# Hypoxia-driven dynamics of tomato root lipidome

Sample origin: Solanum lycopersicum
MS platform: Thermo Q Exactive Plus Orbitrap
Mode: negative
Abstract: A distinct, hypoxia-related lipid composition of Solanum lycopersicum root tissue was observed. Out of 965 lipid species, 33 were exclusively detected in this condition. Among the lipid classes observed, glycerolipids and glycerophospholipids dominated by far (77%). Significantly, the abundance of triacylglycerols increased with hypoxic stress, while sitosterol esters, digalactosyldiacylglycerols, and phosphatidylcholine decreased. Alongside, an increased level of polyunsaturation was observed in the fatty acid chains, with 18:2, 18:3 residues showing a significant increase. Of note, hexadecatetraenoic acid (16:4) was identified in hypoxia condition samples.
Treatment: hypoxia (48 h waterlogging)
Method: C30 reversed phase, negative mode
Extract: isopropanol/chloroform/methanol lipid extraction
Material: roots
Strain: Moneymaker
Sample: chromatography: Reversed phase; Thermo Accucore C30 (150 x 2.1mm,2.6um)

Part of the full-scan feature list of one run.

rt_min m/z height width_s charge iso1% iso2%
0.06 339.857 8.2e4 7 - - -
0.13 117.918 3.1e5 3 - - -
0.16 114.933 3.3e5 42 - - -
0.19 144.979 7.7e4 5 - - -
0.24 100.924 4.1e5 7 - - -
0.24 117.918 3.1e5 12 - - -
0.24 146.937 1.2e5 23 - - -
0.24 144.928 8.3e4 10 - - -
0.25 118.931 6.9e4 42 - - -
0.25 115.879 6.9e4 14 - - -
0.26 144.917 8.2e4 13 - - -
0.26 193.931 7.3e4 3 1 23 -
0.30 101.940 3.1e5 20 - - -
0.32 144.866 7.4e4 9 - - -
0.32 115.915 6.9e4 11 - - -
0.34 133.922 3.5e5 37 - - -
0.39 117.918 2.3e5 3 - - -
0.40 144.916 7.7e4 13 - - -
0.45 100.924 3.6e5 3 - - -
0.45 113.023 7.5e4 7 - - -
0.49 117.918 2.5e5 6 - - -
0.52 144.916 6.9e4 9 - - -
0.53 101.940 2.4e5 19 - - -
0.58 131.914 3.6e5 16 - - -
0.58 100.924 3.5e5 11 - - -
0.58 101.923 1.0e5 17 - - -
0.59 117.918 2.7e5 19 - - -
0.59 144.928 6.9e4 10 - - -
0.63 146.937 8.6e4 2 - - -
0.64 118.925 1.4e5 16 - - -
0.68 146.937 1.1e5 10 - - -
0.69 187.097 4.9e5 3 - - -
0.69 199.804 3.7e5 4 - - -
0.69 100.924 3.1e5 5 - - -
0.69 117.018 3.0e5 3 - - -
0.69 117.935 3.0e5 24 - - -
0.69 173.081 3.0e5 3 - - -
0.69 207.836 2.8e5 3 - - -
0.69 205.839 2.8e5 3 - - -
0.69 131.034 2.7e5 3 - - -
0.69 128.034 2.6e5 3 - - -
0.69 112.998 1.4e5 3 - - -
0.69 209.833 9.0e4 3 - - -
0.69 207.050 7.5e4 3 - - -
0.69 215.009 6.8e4 3 - - -
0.75 100.924 2.8e5 4 - - -
0.78 145.049 4.4e5 4 1 9 -
0.78 173.081 4.2e5 4 - - -
0.78 131.034 3.8e5 4 - - -
0.78 117.018 3.4e5 4 - - -
0.78 159.065 2.5e5 4 - - -
0.78 221.081 1.9e5 4 - - -
0.78 201.113 9.5e4 4 - - -
0.78 112.946 8.4e4 4 - - -
0.78 158.990 7.4e4 9 - - -
0.82 113.925 4.5e5 7 - - -
0.82 131.914 4.3e5 6 - - -
0.82 100.924 3.7e5 3 - - -
0.83 135.894 2.6e5 6 - - -
0.83 132.899 1.3e5 3 - - -
0.85 365.018 3.0e5 13 - - -
0.85 183.897 1.4e5 13 - - -
0.85 173.868 9.6e4 8 - - -
0.85 185.894 7.0e4 9 - - -
0.88 348.101 5.6e5 8 1 27 38
0.88 328.119 5.5e5 13 1 23 -
0.88 358.130 5.2e5 13 - - -
0.88 282.113 5.1e5 11 1 28 -
0.88 250.057 4.8e5 10 - - -
0.88 325.093 4.6e5 8 - - -
0.88 200.019 4.6e5 10 - - -
0.88 228.903 4.2e5 7 - - -
0.88 110.897 3.9e5 6 - - -
0.88 306.919 3.9e5 6 - - -
0.88 120.926 3.8e5 8 - - -
0.88 316.948 3.7e5 6 - - -
0.88 332.922 3.6e5 6 - - -
0.88 322.893 3.5e5 6 - - -
0.88 403.140 3.3e5 13 1 30 -
0.88 363.130 3.2e5 11 - - -
0.88 242.025 3.1e5 10 - - -
0.88 305.052 3.1e5 6 - - -
0.88 347.071 2.9e5 8 - - -
0.88 623.240 2.7e5 13 - - -
0.88 280.908 2.7e5 10 - - -
0.88 186.917 2.6e5 6 - - -
0.88 152.883 2.6e5 6 - - -
0.88 150.886 2.4e5 7 - - -
0.88 255.028 2.3e5 6 - - -
0.88 244.877 2.3e5 6 - - -
0.88 329.087 2.2e5 13 - - -
0.88 393.077 2.2e5 6 - - -
0.88 115.002 2.1e5 11 - - -
0.88 374.125 2.0e5 6 - - -
0.88 160.915 2.0e5 8 - - -
0.88 659.217 2.0e5 6 - - -
0.88 270.880 2.0e5 8 - - -
0.88 311.002 2.0e5 11 - - -
0.88 321.146 1.8e5 11 - - -
0.88 669.246 1.7e5 13 - - -
0.88 423.091 1.7e5 11 - - -
0.88 431.192 1.7e5 11 - - -
0.88 127.036 1.6e5 11 - - -
0.88 365.138 1.5e5 8 - - -
0.88 247.046 1.5e5 11 - - -
0.88 348.896 1.4e5 6 - - -
0.88 405.168 1.3e5 8 - - -
0.88 314.862 1.2e5 7 - - -
0.88 304.833 1.1e5 7 - - -
0.88 272.877 9.3e4 6 - - -
0.88 641.250 7.8e4 6 - - -
0.88 182.899 7.4e4 8 - - -
0.88 251.885 6.8e4 8 - - -
0.91 226.996 6.3e5 10 - - -
0.91 254.906 6.0e5 6 - - -
0.91 358.083 5.9e5 10 - - -
0.91 401.109 3.6e5 10 - - -
0.91 309.119 3.5e5 11 - - -
0.91 145.013 3.4e5 11 - - -
0.91 113.023 3.2e5 8 - - -
0.91 348.054 3.2e5 6 - - -
0.91 261.134 2.7e5 11 - - -
0.91 385.114 2.6e5 10 - - -
0.91 474.177 2.5e5 11 - - -
0.91 228.993 2.5e5 10 - - -
0.91 112.981 2.5e5 18 - - -
0.91 112.980 2.4e5 13 - - -
0.91 204.051 2.3e5 10 - - -
0.91 299.090 2.3e5 6 - - -
0.91 186.113 2.2e5 13 - - -
0.91 237.025 2.1e5 10 - - -
0.91 338.867 2.1e5 8 - - -
0.91 265.057 2.0e5 10 - - -
0.91 255.091 1.9e5 8 - - -
0.91 319.059 1.8e5 6 - - -
0.91 279.056 1.8e5 10 - - -
0.91 215.032 1.6e5 6 - - -
0.91 225.061 1.5e5 13 - - -
0.91 132.867 1.4e5 9 - - -
0.91 279.222 1.4e5 8 - - -
0.91 417.213 1.4e5 13 - - -
0.91 226.012 1.3e5 8 - - -
0.91 152.995 1.3e5 10 - - -
0.91 112.003 1.3e5 13 - - -
0.91 298.108 1.3e5 8 - - -
0.91 475.218 1.2e5 11 - - -
0.91 112.988 1.2e5 8 - - -
0.91 318.090 1.2e5 6 - - -
0.91 357.122 1.1e5 8 - - -
0.91 371.098 1.1e5 10 - - -
0.91 371.137 1.0e5 16 - - -
0.91 112.979 1.0e5 14 - - -
0.91 189.003 1.0e5 8 - - -
0.91 269.185 1.0e5 6 - - -
0.91 565.192 9.7e4 13 - - -
0.91 383.148 8.9e4 8 - - -
0.91 164.034 8.6e4 12 - - -
0.91 124.003 8.4e4 6 - - -
0.91 183.065 7.8e4 12 - - -
0.91 505.229 7.8e4 6 - - -
0.91 201.076 7.6e4 16 - - -
0.91 397.127 7.5e4 8 - - -
0.91 193.035 7.2e4 8 - - -
0.91 113.059 6.8e4 6 - - -
0.93 333.193 1.5e5 14 - - -
0.93 327.122 1.1e5 8 - - -
0.93 296.082 1.0e5 8 - - -
0.93 137.034 8.9e4 10 - - -
0.96 415.197 3.2e5 13 - - -
0.96 265.119 2.9e5 10 - - -
0.96 218.030 2.6e5 10 - - -
0.96 157.050 2.4e5 14 - - -
0.96 337.151 2.2e5 11 - - -
0.96 261.914 2.0e5 13 - - -
0.96 212.920 1.5e5 10 - - -
0.96 161.044 1.4e5 13 - - -
0.96 248.093 1.4e5 8 - - -
0.96 260.916 1.4e5 13 - - -
0.96 410.075 1.2e5 13 - - -
0.96 185.045 1.1e5 10 - - -
0.96 143.034 1.0e5 18 - - -
0.96 469.193 9.2e4 11 - - -
0.96 144.029 9.2e4 8 - - -
0.96 142.013 7.6e4 8 - - -
0.99 407.156 6.2e5 11 1 18 -
0.99 172.024 6.1e5 11 - - -
0.99 163.024 4.9e5 13 - - -
0.99 147.065 4.1e5 11 - - -
0.99 159.029 3.7e5 11 - - -
0.99 149.023 3.4e5 11 - - -
0.99 154.013 3.4e5 10 - - -
0.99 232.082 2.9e5 11 - - -
0.99 163.039 2.9e5 8 - - -
0.99 493.229 2.8e5 10 - - -
0.99 379.125 2.7e5 11 - - -
0.99 177.018 2.6e5 6 - - -
0.99 447.095 2.5e5 6 - - -
0.99 214.144 2.5e5 11 - - -
0.99 239.092 2.5e5 8 - - -
0.99 270.056 2.5e5 11 - - -
0.99 301.072 2.4e5 11 - - -
0.99 243.123 2.4e5 10 - - -
0.99 161.081 2.4e5 10 - - -
0.99 103.039 2.4e5 16 - - -
0.99 167.034 2.2e5 10 - - -
0.99 393.050 2.2e5 14 - - -
0.99 257.082 2.1e5 10 - - -
0.99 419.156 2.0e5 8 - - -
0.99 203.055 2.0e5 13 - - -
0.99 318.062 1.9e5 13 - - -
0.99 192.996 1.9e5 8 - - -
0.99 323.098 1.9e5 6 - - -
0.99 419.064 1.8e5 6 - - -
0.99 193.050 1.7e5 13 - - -
0.99 279.135 1.5e5 8 - - -
0.99 203.092 1.5e5 11 - - -
0.99 521.124 1.4e5 14 - - -
0.99 147.044 1.4e5 10 - - -
0.99 271.060 1.3e5 13 - - -
0.99 295.067 1.2e5 6 - - -
0.99 172.061 1.2e5 8 - - -
0.99 433.151 1.1e5 10 - - -
0.99 359.134 1.0e5 14 - - -
0.99 273.134 1.0e5 14 - - -
0.99 271.119 1.0e5 11 - - -
0.99 241.108 9.3e4 10 - - -
0.99 431.229 9.3e4 11 - - -
0.99 624.244 8.9e4 11 - - -
0.99 115.039 7.6e4 18 - - -
0.99 200.129 7.5e4 13 - - -
0.99 189.076 7.5e4 8 - - -
1.01 215.128 6.3e5 8 - - -
1.01 201.113 6.2e5 8 - - -
1.01 228.160 5.4e5 6 - - -
1.01 327.218 5.2e5 10 - - -
1.01 227.092 4.6e5 14 - - -
1.01 317.160 4.5e5 11 1 19 -
1.01 255.124 4.4e5 10 - - -
1.01 159.065 4.4e5 10 - - -
1.01 227.071 4.2e5 8 - - -
1.01 479.213 4.1e5 10 1 24 -
1.01 175.097 4.1e5 6 - - -
1.01 199.097 4.1e5 8 - - -
1.01 269.139 4.0e5 10 - - -
1.01 117.054 3.8e5 8 - - -
1.01 203.128 3.7e5 6 - - -
1.01 171.065 3.5e5 10 - - -
1.01 325.202 3.5e5 13 1 21 -
1.01 332.992 3.4e5 16 - - -
1.01 189.112 3.0e5 6 - - -
1.01 297.171 3.0e5 14 - - -
1.01 179.034 2.8e5 8 - - -
1.01 157.086 2.7e5 8 - - -
1.01 341.197 2.7e5 8 - - -
1.01 118.028 2.6e5 8 - - -
1.01 177.055 2.5e5 6 - - -
1.01 213.113 2.5e5 10 - - -
1.01 323.186 2.4e5 10 - - -
1.01 181.086 2.4e5 10 - - -
1.01 283.155 2.3e5 16 - - -
1.01 159.978 2.3e5 29 - - -
1.01 487.219 2.3e5 6 - - -
1.01 257.139 2.2e5 10 - - -
1.01 165.055 2.2e5 8 - - -
1.01 238.072 2.1e5 10 - - -
1.01 215.092 2.1e5 8 - - -
1.01 217.108 2.1e5 11 - - -
1.01 209.081 2.1e5 6 - - -
1.01 197.081 2.0e5 10 - - -
1.01 271.155 1.9e5 10 - - -
1.01 213.076 1.9e5 6 - - -
1.01 393.177 1.8e5 13 - - -
1.01 229.108 1.8e5 8 - - -
1.01 168.029 1.7e5 8 - - -
1.01 257.103 1.7e5 6 - - -
1.01 267.088 1.7e5 10 - - -
1.01 285.134 1.7e5 14 - - -
1.01 143.070 1.6e5 13 - - -
1.01 285.171 1.5e5 13 - - -
1.01 245.139 1.5e5 10 - - -
1.01 155.070 1.5e5 8 - - -
1.01 231.123 1.4e5 8 - - -
1.01 511.239 1.2e5 6 - - -
1.01 231.087 1.2e5 14 - - -
1.01 435.187 1.2e5 6 - - -
1.01 299.186 1.2e5 16 - - -
1.01 391.161 1.2e5 13 - - -
1.01 335.162 1.2e5 10 - - -
1.01 331.122 1.2e5 8 - - -
1.01 327.181 1.2e5 8 - - -
1.01 357.192 1.1e5 11 - - -
1.01 236.092 1.1e5 8 - - -
1.01 425.182 1.1e5 11 - - -
1.01 279.160 1.1e5 8 - - -
1.01 259.119 1.0e5 10 - - -
1.01 311.150 1.0e5 8 - - -
1.01 461.166 9.9e4 13 - - -
1.01 179.070 9.5e4 10 - - -
1.01 247.118 8.9e4 10 - - -
1.01 153.055 8.6e4 10 - - -
1.01 447.151 8.5e4 11 - - -
1.01 281.139 8.4e4 10 - - -
1.01 447.187 8.0e4 10 - - -
1.01 459.187 7.8e4 13 - - -
1.01 195.065 7.4e4 6 - - -
1.04 169.086 4.7e5 11 - - -
1.04 227.128 3.9e5 11 - - -
1.04 287.150 3.7e5 10 1 19 -
1.04 105.018 2.7e5 11 - - -
1.04 315.181 2.6e5 13 - - -
1.04 207.066 2.0e5 8 - - -
1.04 183.102 2.0e5 8 - - -
1.04 303.145 1.9e5 13 - - -
1.04 185.117 1.4e5 13 - - -
1.04 353.161 1.3e5 8 - - -
1.04 135.044 1.1e5 6 - - -
1.04 261.098 1.1e5 6 - - -
1.04 321.171 8.3e4 6 - - -
1.04 289.166 7.4e4 10 - - -
1.07 115.075 4.9e5 13 - - -
1.07 241.144 3.3e5 13 - - -
1.07 229.144 3.0e5 10 - - -
1.07 152.034 2.6e5 8 - - -
1.07 199.133 1.8e5 13 - - -
1.07 135.029 1.6e5 21 - - -
1.07 329.197 8.4e4 8 - - -
1.07 291.070 8.2e4 6 - - -
1.09 243.160 2.8e5 11 - - -
1.09 243.087 1.4e5 11 - - -
1.09 213.149 1.2e5 11 - - -
1.09 199.076 1.2e5 6 - - -
1.09 271.098 1.1e5 10 - - -
1.09 287.186 6.8e4 14 - - -
1.12 193.086 4.3e5 11 - - -
1.12 392.093 2.0e5 6 - - -
1.12 393.101 1.9e5 8 - - -
1.12 381.153 1.3e5 14 - - -
1.12 101.059 1.3e5 11 - - -
1.12 209.154 1.2e5 10 - - -
1.12 166.050 1.0e5 11 - - -
1.12 211.133 9.3e4 13 - - -
1.12 397.148 7.1e4 18 - - -
1.15 453.159 5.1e5 8 1 36 -
1.15 387.286 4.8e5 6 - - -
1.15 333.136 4.5e5 6 - - -
1.15 257.175 3.6e5 6 - - -
1.15 533.313 3.6e5 6 - - -
1.15 413.078 3.2e5 6 - - -
1.15 400.042 3.2e5 5 - - -
1.15 299.150 2.9e5 13 - - -
1.15 349.109 2.8e5 6 - - -
1.15 209.118 2.8e5 6 - - -
1.15 329.152 2.4e5 8 - - -
1.15 271.191 2.3e5 6 - - -
1.15 231.160 2.2e5 6 - - -
1.15 575.362 2.2e5 5 - - -
1.15 357.228 2.1e5 10 - - -
1.15 399.202 2.0e5 8 - - -
1.15 256.192 1.8e5 6 - - -
1.15 343.213 1.8e5 16 - - -
1.15 313.238 1.7e5 10 - - -
1.15 207.138 1.7e5 14 - - -
1.15 318.192 1.6e5 6 - - -
1.15 325.166 1.4e5 14 - - -
1.15 283.191 1.4e5 8 - - -
1.15 355.213 1.3e5 13 - - -
1.15 295.155 1.3e5 13 - - -
1.15 296.150 1.3e5 8 - - -
1.15 195.138 1.3e5 8 - - -
1.15 307.191 1.2e5 14 - - -
1.15 355.176 1.2e5 13 - - -
1.15 259.191 7.7e4 10 - - -
1.17 153.867 6.1e5 10 - - -
1.17 193.815 4.5e5 5 - - -
1.17 155.864 3.8e5 10 - - -
1.17 194.081 3.4e5 6 - - -
1.17 414.075 3.4e5 6 - - -
1.17 201.149 3.4e5 8 - - -
1.17 169.863 2.2e5 8 - - -
1.17 223.170 1.8e5 8 - - -
1.17 281.176 1.8e5 11 - - -
1.17 242.082 1.6e5 6 - - -
1.17 345.155 1.6e5 21 - - -
1.17 283.203 1.5e5 10 - - -
1.17 269.176 1.5e5 13 - - -
1.17 418.041 1.4e5 8 - - -
1.17 215.165 1.3e5 8 - - -
1.17 285.207 1.3e5 13 - - -
1.20 255.160 6.1e5 10 1 10 -
1.20 136.890 5.3e5 11 - - -
1.20 321.814 3.8e5 6 - - -
1.20 319.817 3.7e5 8 - - -
1.20 160.841 3.5e5 8 - - -
1.20 456.014 2.8e5 6 - - -
1.20 215.084 2.5e5 6 - - -
1.20 454.017 2.3e5 6 - - -
1.20 562.315 2.1e5 16 - - -
1.20 239.067 2.1e5 18 - - -
1.20 259.816 2.0e5 6 - - -
1.20 441.177 1.5e5 8 - - -
